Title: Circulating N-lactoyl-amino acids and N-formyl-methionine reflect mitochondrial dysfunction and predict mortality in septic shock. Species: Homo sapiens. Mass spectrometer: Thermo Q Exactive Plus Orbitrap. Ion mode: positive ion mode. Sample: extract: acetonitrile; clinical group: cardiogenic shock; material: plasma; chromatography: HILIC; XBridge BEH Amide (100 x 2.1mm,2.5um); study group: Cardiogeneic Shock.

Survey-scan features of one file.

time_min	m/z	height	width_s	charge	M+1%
4.54	283.140	7.8e4	5	-	-
4.54	130.109	7.6e4	6	-	-
4.54	188.049	7.4e4	5	-	-
4.54	189.123	7.0e4	10	-	-
4.54	321.975	6.7e4	6	-	-
4.54	161.071	6.7e4	6	-	-
4.54	127.086	6.6e4	21	-	-
4.54	209.996	6.0e4	5	-	-
4.54	216.033	5.5e4	5	-	-
4.54	176.029	5.0e4	5	-	-
4.54	112.076	4.9e4	12	-	-
4.54	183.076	4.9e4	7	-	-
4.54	195.069	4.8e4	6	-	-
4.54	229.155	3.9e4	5	-	-
4.56	222.097	9.0e5	6	1	8
4.56	194.022	8.8e5	7	-	-
4.56	102.055	8.6e5	7	-	-
4.56	247.079	7.6e5	5	-	-
4.56	148.043	6.4e5	5	-	-
4.56	144.066	5.5e5	6	1	7
4.56	228.117	4.7e5	5	-	-
4.56	200.128	4.3e5	5	-	-
4.56	157.061	3.4e5	5	-	-
4.56	87.026	3.3e5	6	-	-
4.56	151.058	3.0e5	6	-	-
4.56	508.138	2.6e5	6	-	-
4.56	175.071	2.4e5	6	-	-
4.56	433.070	2.1e5	7	1	21
4.56	302.196	2.1e5	9	1	18
4.56	239.100	1.8e5	5	-	-
4.56	240.120	1.5e5	5	-	-
4.56	243.139	1.4e5	5	-	-
4.56	430.161	1.2e5	7	-	-
4.56	151.055	1.1e5	6	-	-
4.56	251.981	1.1e5	7	-	-
4.56	159.065	1.1e5	6	-	-
4.56	134.031	9.8e4	5	-	-
4.56	97.040	9.5e4	129	-	-
4.56	219.137	8.2e4	5	-	-
4.56	408.098	7.1e4	6	-	-
4.56	166.053	6.7e4	5	-	-
4.56	105.037	5.5e4	5	-	-
4.56	74.024	5.3e4	5	-	-
4.56	289.071	4.5e4	5	-	-
4.56	117.066	4.4e4	22	-	-
4.56	501.198	4.3e4	5	-	-
4.56	184.046	4.0e4	6	-	-
4.58	262.038	9.4e5	10	-	-
4.58	306.002	4.2e5	9	-	-
4.58	224.113	2.9e5	5	-	-
4.58	356.141	2.7e5	11	-	-
4.58	284.020	1.8e5	10	-	-
4.58	203.052	1.6e5	6	-	-
4.58	195.113	1.2e5	5	-	-
4.58	263.053	1.1e5	5	-	-
4.58	159.149	9.3e4	5	-	-
4.58	253.978	6.5e4	5	-	-
4.58	124.076	4.6e4	25	-	-
4.60	350.121	3.9e5	7	-	-
4.62	104.102	3.5e5	6	-	-
4.64	328.139	4.8e5	10	1	28
4.64	299.136	3.8e5	7	-	-
4.64	273.121	2.3e5	7	-	-
4.64	128.953	1.9e5	11	-	-
4.64	367.150	1.6e5	8	-	-
4.66	182.058	1.0e6	7	-	-
4.66	404.275	6.5e5	5	-	-
4.66	262.178	4.4e5	6	-	-
4.66	334.159	4.2e5	8	-	-
4.66	71.798	1.8e5	5	-	-
4.66	71.073	1.3e5	6	-	-
4.66	248.199	1.2e5	8	-	-
4.66	96.922	7.2e4	29	-	-
4.68	228.010	3.9e5	11	-	-
4.68	82.065	1.9e5	8	-	-
4.68	70.065	8.1e4	8	-	-
4.70	144.159	5.8e5	7	-	-
4.70	118.094	2.6e5	14	-	-
4.70	433.031	2.5e5	7	-	-
4.70	118.100	2.3e5	8	-	-
4.70	243.984	1.5e5	7	-	-
4.72	427.023	3.1e5	6	-	-
4.72	104.118	2.1e5	9	-	-
4.72	118.128	1.8e5	12	-	-
4.72	692.298	1.1e5	5	-	-
4.74	626.353	8.4e5	6	1	47
4.74	450.321	8.1e5	6	1	32
4.74	432.310	7.4e5	6	1	29
4.74	670.317	7.2e5	6	1	31
4.74	178.086	6.4e5	7	-	-
4.74	98.096	5.8e5	7	-	-
4.74	203.150	4.0e5	6	-	-
4.74	293.056	2.7e5	7	-	-
4.74	116.107	1.5e5	18	-	-
4.76	807.426	1.0e6	5	1	53
4.76	177.134	4.6e5	6	-	-
4.76	402.077	4.5e5	8	-	-
4.76	417.161	4.2e5	5	-	-
4.76	148.114	3.4e5	7	-	-
4.76	271.074	3.0e5	6	-	-
4.76	277.212	2.5e5	6	-	-
4.76	358.113	2.4e5	7	-	-
4.76	103.054	1.4e5	8	-	-
4.76	132.044	1.2e5	7	-	-
4.76	258.108	1.2e5	5	-	-
4.76	108.044	1.2e5	11	-	-
4.76	515.172	1.1e5	7	-	-
4.76	94.065	9.6e4	12	-	-
4.76	326.087	8.9e4	7	-	-
4.76	146.060	7.7e4	14	-	-
4.76	386.116	6.6e4	7	-	-
4.76	72.044	6.2e4	19	-	-
4.78	95.049	8.9e5	6	-	-
4.78	134.118	5.5e5	9	-	-
4.78	118.065	5.1e5	8	-	-
4.78	348.068	4.1e5	8	1	26
4.78	183.079	3.1e5	6	-	-
4.78	121.065	3.0e5	6	-	-
4.78	196.023	2.7e5	5	-	-
4.78	226.045	2.6e5	6	-	-
4.78	179.005	1.8e5	6	-	-
4.78	307.026	1.5e5	5	-	-
4.78	150.055	1.4e5	7	-	-
4.78	246.095	1.4e5	5	-	-
4.78	438.234	1.4e5	6	-	-
4.78	137.060	1.2e5	7	-	-
4.78	416.166	1.2e5	6	-	-
4.78	507.161	1.1e5	8	-	-
4.78	188.070	1.1e5	12	-	-
4.78	665.312	1.1e5	6	-	-
4.78	643.333	1.1e5	12	-	-
4.78	141.041	1.1e5	9	-	-
4.78	109.065	9.4e4	5	-	-
4.78	408.073	7.7e4	7	-	-
4.78	408.098	5.7e4	5	-	-
4.80	344.158	1.6e5	7	-	-
4.80	164.070	1.5e5	9	-	-
4.80	241.079	1.0e5	6	-	-
4.80	320.197	7.8e4	5	-	-
4.80	201.159	6.9e4	5	-	-
4.80	207.058	6.6e4	11	-	-
4.80	222.097	6.5e4	13	-	-
4.80	194.102	5.5e4	8	-	-
4.82	387.150	7.9e5	6	1	14
4.82	721.143	6.1e5	5	-	-
4.82	286.128	5.2e5	6	1	10
4.82	134.060	1.9e5	8	-	-
4.82	709.356	1.7e5	6	-	-
4.82	291.105	1.4e5	7	-	-
4.82	219.097	9.7e4	5	-	-
4.82	169.058	7.6e4	9	-	-
4.82	144.982	6.5e4	15	-	-
4.82	408.179	3.7e4	6	-	-
4.84	122.081	7.0e5	13	-	-
4.84	677.179	6.1e5	6	1	34
4.84	90.091	4.1e5	8	-	-
4.84	136.043	3.2e5	8	-	-
4.84	463.137	2.5e5	6	-	-
4.84	337.175	2.4e5	13	1	15
4.84	201.984	2.2e5	8	-	-
4.84	147.076	1.7e5	11	-	-
4.84	515.198	1.5e5	5	-	-
4.84	477.153	1.5e5	5	-	-
4.84	459.196	1.3e5	6	-	-
4.84	483.172	9.6e4	6	-	-
4.84	101.071	9.1e4	7	-	-
4.84	743.431	8.8e4	5	-	-
4.84	388.135	8.5e4	6	-	-
4.84	127.086	5.5e4	7	-	-
4.86	118.083	9.4e5	6	1	7
4.86	497.081	7.0e5	5	-	-
4.86	110.060	6.9e5	7	-	-
4.86	159.113	2.6e5	8	-	-
4.86	118.102	2.4e5	5	-	-
4.86	175.071	2.1e5	7	-	-
4.86	622.095	1.6e5	5	-	-
4.86	277.176	1.6e5	5	-	-
4.86	303.191	1.4e5	5	-	-
4.86	134.081	1.2e5	7	-	-
4.86	263.196	9.4e4	6	-	-
4.86	306.181	8.7e4	7	-	-
4.86	191.103	8.6e4	5	-	-
4.86	146.118	8.1e4	5	-	-
4.86	644.076	6.3e4	8	-	-
4.86	135.080	5.6e4	9	-	-
4.88	74.024	5.4e5	7	-	-
4.88	157.097	3.7e5	6	-	-
4.88	319.186	3.5e5	5	-	-
4.88	161.094	3.2e5	6	-	-
4.88	725.128	3.0e5	4	-	-
4.88	119.092	2.5e5	6	-	-
4.88	118.071	2.5e5	5	-	-
4.88	155.081	2.0e5	6	-	-
4.88	217.118	1.9e5	5	-	-
4.88	747.109	1.4e5	4	-	-
4.88	73.078	1.4e5	6	-	-
4.88	641.317	1.4e5	9	-	-
4.88	850.141	1.3e5	5	-	-
4.88	170.092	1.0e5	7	-	-
4.88	96.081	9.2e4	9	-	-
4.88	372.139	9.1e4	5	-	-
4.88	307.095	8.7e4	5	-	-
4.88	758.568	8.3e4	9	-	-
4.88	211.144	6.6e4	5	-	-
4.88	584.342	4.7e4	5	-	-
4.90	773.076	6.6e5	6	-	-
4.90	108.011	4.7e5	5	-	-
4.90	466.208	3.8e5	5	1	27
4.90	130.050	3.7e5	7	-	-
4.90	158.081	3.4e5	5	-	-
4.90	488.190	3.3e5	5	-	-
4.90	98.035	2.8e5	12	-	-
4.90	315.127	2.1e5	7	-	-
4.90	775.072	1.8e5	5	-	-
4.90	118.130	1.8e5	7	-	-
4.90	286.092	1.6e5	5	-	-
4.90	583.287	1.5e5	5	-	-
4.90	162.050	1.5e5	9	-	-
4.90	127.019	1.3e5	7	-	-
4.90	373.160	1.2e5	9	-	-
4.90	228.097	1.1e5	5	-	-
4.90	872.123	8.9e4	5	-	-
4.90	301.118	8.3e4	9	-	-
4.90	187.071	6.8e4	5	-	-
4.90	159.064	6.5e4	7	-	-
4.92	523.047	9.5e5	6	1	11
4.92	294.154	8.8e5	7	1	24
4.92	398.033	8.2e5	7	1	9
4.92	251.036	7.1e5	6	-	-
4.92	300.175	6.0e5	6	-	-
4.92	167.048	4.6e5	7	-	-
4.92	493.130	4.4e5	6	-	-
4.92	273.018	3.3e5	7	-	-
4.92	127.021	2.8e5	5	-	-
4.92	115.061	2.5e5	12	-	-
4.92	188.128	2.5e5	5	-	-
4.92	795.059	2.4e5	5	-	-
4.92	104.082	2.3e5	6	-	-
4.92	218.092	1.8e5	6	-	-
4.92	501.065	1.6e5	5	-	-
4.92	143.049	1.3e5	6	-	-
4.92	376.051	1.2e5	5	-	-
4.92	150.000	1.2e5	7	-	-
4.92	169.061	5.8e4	9	-	-
4.92	175.119	5.7e4	7	-	-
4.92	782.567	5.3e4	8	-	-
4.92	90.055	5.0e4	7	-	-
4.92	87.055	4.7e4	8	-	-
4.92	225.207	3.7e4	6	-	-
4.94	85.028	8.3e5	4	-	-
4.94	322.156	5.2e5	7	-	-
4.94	545.029	1.7e5	6	-	-
4.94	145.049	1.6e5	4	-	-
4.94	239.091	1.5e5	8	-	-
4.94	381.106	1.4e5	6	-	-
4.94	817.040	1.3e5	5	-	-
4.94	431.165	8.3e4	13	-	-
4.94	95.024	7.4e4	5	-	-
4.96	316.136	9.2e5	6	1	12
4.96	279.084	5.5e5	6	-	-
4.96	420.015	4.6e5	8	-	-
4.96	316.982	2.9e5	7	-	-
4.96	185.960	2.6e5	6	-	-
4.96	70.065	2.5e5	5	-	-
4.96	441.997	2.1e5	4	-	-
4.96	295.000	2.1e5	6	-	-
4.96	174.112	2.0e5	16	-	-
4.96	125.071	1.9e5	19	-	-
4.96	220.118	1.8e5	5	-	-
4.96	332.110	1.5e5	8	-	-
4.96	163.978	1.5e5	5	-	-
4.96	350.049	1.4e5	5	-	-
4.96	180.102	1.1e5	7	-	-
4.96	143.118	9.6e4	11	-	-
4.96	295.058	8.5e4	6	-	-
4.96	245.149	5.9e4	12	-	-
4.98	226.105	9.5e5	7	1	12
4.98	196.023	6.9e5	8	-	-
4.98	347.217	4.1e5	5	-	-
4.98	229.124	3.7e5	6	-	-
4.98	100.076	3.1e5	15	-	-
4.98	167.031	3.1e5	6	-	-
4.98	206.136	2.8e5	7	-	-
4.98	104.992	2.3e5	8	-	-
4.98	208.139	2.1e5	6	-	-
4.98	224.113	1.6e5	22	-	-
4.98	232.129	1.2e5	8	-	-
4.98	126.055	7.3e4	5	-	-
5.00	205.121	5.9e5	7	-	-
5.00	254.111	1.8e5	9	-	-
5.00	321.202	1.4e5	5	-	-
5.00	86.032	1.3e5	7	-	-
5.00	171.981	7.8e4	9	-	-
5.00	147.121	6.2e4	5	-	-
5.02	95.060	8.2e5	12	-	-
5.02	246.095	7.7e5	5	-	-
5.02	188.176	5.5e5	25	1	13
5.02	252.115	4.3e5	5	-	-
5.02	230.152	3.7e5	6	-	-
5.02	251.136	3.5e5	6	-	-
5.02	168.063	3.1e5	5	-	-
5.02	372.066	2.3e5	8	-	-
5.02	221.076	9.4e4	7	-	-
5.02	163.047	8.9e4	9	-	-
5.03	204.030	8.2e5	6	-	-
5.03	195.074	6.2e5	5	-	-
5.03	359.124	3.2e5	10	-	-
5.03	175.108	3.0e5	8	-	-
5.03	228.010	2.1e5	8	-	-
5.03	153.064	1.9e5	7	-	-
5.03	126.091	1.7e5	14	-	-
5.03	307.065	1.5e5	7	-	-
5.03	359.135	1.5e5	10	-	-
5.03	226.012	1.4e5	5	-	-
5.03	430.161	1.3e5	13	-	-
5.03	189.087	1.3e5	9	-	-
5.03	234.086	1.0e5	12	-	-
5.03	501.198	9.3e4	16	-	-
5.03	94.065	6.4e4	15	-	-
5.05	84.081	9.5e5	9	1	8
5.05	167.074	9.1e5	10	1	7
5.05	134.092	8.4e5	7	-	-
5.05	284.149	7.0e5	6	1	15
5.05	131.081	6.4e5	7	-	-
5.05	408.073	3.9e5	5	-	-
5.05	231.134	3.0e5	6	-	-
5.05	145.097	3.0e5	10	-	-
5.05	209.082	2.1e5	13	-	-
5.05	136.037	2.0e5	10	-	-
5.05	411.049	1.8e5	3	-	-
5.05	225.067	1.6e5	9	-	-
5.05	160.108	1.6e5	5	-	-
5.05	142.086	1.4e5	17	-	-
5.05	227.064	1.3e5	5	-	-
5.05	318.181	1.2e5	20	-	-
5.05	286.101	1.0e5	5	-	-
5.05	71.073	9.1e4	5	-	-
5.05	226.069	7.9e4	5	-	-
5.05	71.062	6.9e4	7	-	-
5.05	572.235	5.5e4	13	-	-
5.07	443.166	5.2e5	12	1	30
5.07	203.063	4.2e5	13	-	-
5.07	288.084	4.1e5	6	-	-
5.07	129.066	3.6e5	26	-	-
5.07	219.047	3.1e5	6	-	-
5.07	158.092	3.0e5	6	-	-
5.07	98.060	2.4e5	8	-	-
5.07	209.065	2.2e5	12	-	-
5.07	304.991	2.0e5	5	-	-
5.07	230.133	1.7e5	11	-	-
5.07	413.123	1.1e5	5	-	-
5.07	386.124	7.8e4	14	-	-
5.07	187.079	6.8e4	10	-	-
5.09	164.073	9.0e5	3	-	-
5.09	116.062	5.4e5	8	-	-
5.09	169.058	5.2e5	7	-	-
5.09	589.298	4.2e5	6	1	38
5.09	227.083	1.9e5	13	-	-
5.09	584.341	1.3e5	7	-	-
5.09	266.102	1.0e5	8	-	-
5.09	547.102	6.6e4	9	-	-
5.11	219.026	8.8e5	16	1	9
5.11	389.136	8.8e5	14	-	-
5.11	174.087	7.4e5	15	-	-
5.11	383.115	6.0e5	14	1	17
5.11	116.112	5.8e5	9	-	-
5.11	509.163	5.4e5	6	-	-
5.11	648.334	5.2e5	6	1	28
5.11	118.122	4.8e5	24	-	-
5.11	221.063	3.7e5	13	-	-
5.11	395.156	3.1e5	12	-	-
5.11	333.176	3.1e5	5	-	-
5.11	396.126	2.7e5	13	-	-
5.11	607.308	2.6e5	6	-	-
5.11	161.128	2.3e5	10	-	-
5.11	233.113	2.1e5	6	-	-
5.11	626.353	2.1e5	6	-	-
5.11	177.087	1.6e5	9	-	-
5.11	99.067	1.5e5	20	-	-
5.11	399.126	1.4e5	5	-	-
5.11	355.263	1.3e5	8	-	-
5.11	115.062	1.2e5	7	-	-
5.11	643.379	1.1e5	7	-	-
5.11	418.131	1.1e5	8	-	-
5.11	103.050	1.0e5	14	-	-
5.11	230.113	1.0e5	5	-	-
5.11	782.568	8.8e4	15	-	-
5.11	217.118	8.3e4	13	-	-
5.11	246.108	7.9e4	13	-	-
5.11	184.046	6.6e4	10	-	-
5.13	397.122	1.0e6	14	-	-
5.13	165.055	9.0e5	12	1	8
5.13	218.113	8.2e5	6	-	-
5.13	391.101	8.0e5	13	1	18
5.13	197.053	7.9e5	9	-	-
5.13	204.087	6.9e5	7	-	-
5.13	201.087	6.1e5	6	-	-
5.13	225.046	5.7e5	14	-	-
5.13	345.129	5.3e5	9	1	24
5.13	194.118	4.8e5	27	-	-
